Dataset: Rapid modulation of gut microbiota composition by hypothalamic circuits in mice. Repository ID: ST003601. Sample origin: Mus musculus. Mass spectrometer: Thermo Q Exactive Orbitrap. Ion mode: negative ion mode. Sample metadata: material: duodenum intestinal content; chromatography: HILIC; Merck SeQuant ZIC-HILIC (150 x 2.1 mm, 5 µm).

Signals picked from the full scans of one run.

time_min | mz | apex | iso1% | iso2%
0.24 | 177.914 | 1.8e4 | - | -
0.30 | 193.880 | 3.9e4 | - | -
0.35 | 137.968 | 2.2e4 | - | -
0.40 | 182.983 | 3.1e5 | - | -
0.40 | 330.919 | 7.5e4 | - | -
0.40 | 152.885 | 6.9e4 | - | -
0.40 | 90.996 | 6.0e4 | - | -
0.40 | 115.016 | 4.9e4 | - | -
0.40 | 91.012 | 4.2e4 | - | -
0.40 | 152.987 | 3.8e4 | - | -
0.40 | 174.965 | 3.2e4 | - | -
0.40 | 213.911 | 2.9e4 | - | -
0.40 | 189.042 | 2.8e4 | - | -
0.40 | 134.899 | 2.2e4 | - | -
0.46 | 132.869 | 7.6e5 | - | -
0.46 | 91.002 | 4.9e5 | - | -
0.46 | 140.987 | 5.7e4 | - | -
0.46 | 152.997 | 3.4e4 | - | -
0.46 | 94.016 | 2.0e4 | - | -
0.51 | 96.923 | 6.1e4 | - | -
0.51 | 132.956 | 5.0e4 | - | -
0.51 | 136.993 | 3.4e4 | - | -
0.51 | 164.011 | 2.9e4 | - | -
0.51 | 157.013 | 2.8e4 | - | -
0.51 | 137.012 | 2.1e4 | - | -
0.51 | 103.041 | 2.1e4 | - | -
0.51 | 136.036 | 2.0e4 | - | -
0.51 | 172.869 | 1.7e4 | - | -
0.51 | 143.036 | 1.5e4 | - | -
0.57 | 208.935 | 6.2e4 | - | -
0.57 | 279.960 | 3.2e4 | - | -
0.57 | 228.903 | 3.1e4 | - | -
0.57 | 193.036 | 2.2e4 | - | -
0.62 | 90.980 | 1.1e5 | - | -
0.62 | 128.961 | 8.4e4 | - | -
0.62 | 61.986 | 6.3e4 | - | -
0.62 | 182.922 | 5.8e4 | - | -
0.62 | 232.932 | 3.9e4 | - | -
0.62 | 182.960 | 1.8e4 | - | -
0.67 | 138.032 | 8.3e4 | - | -
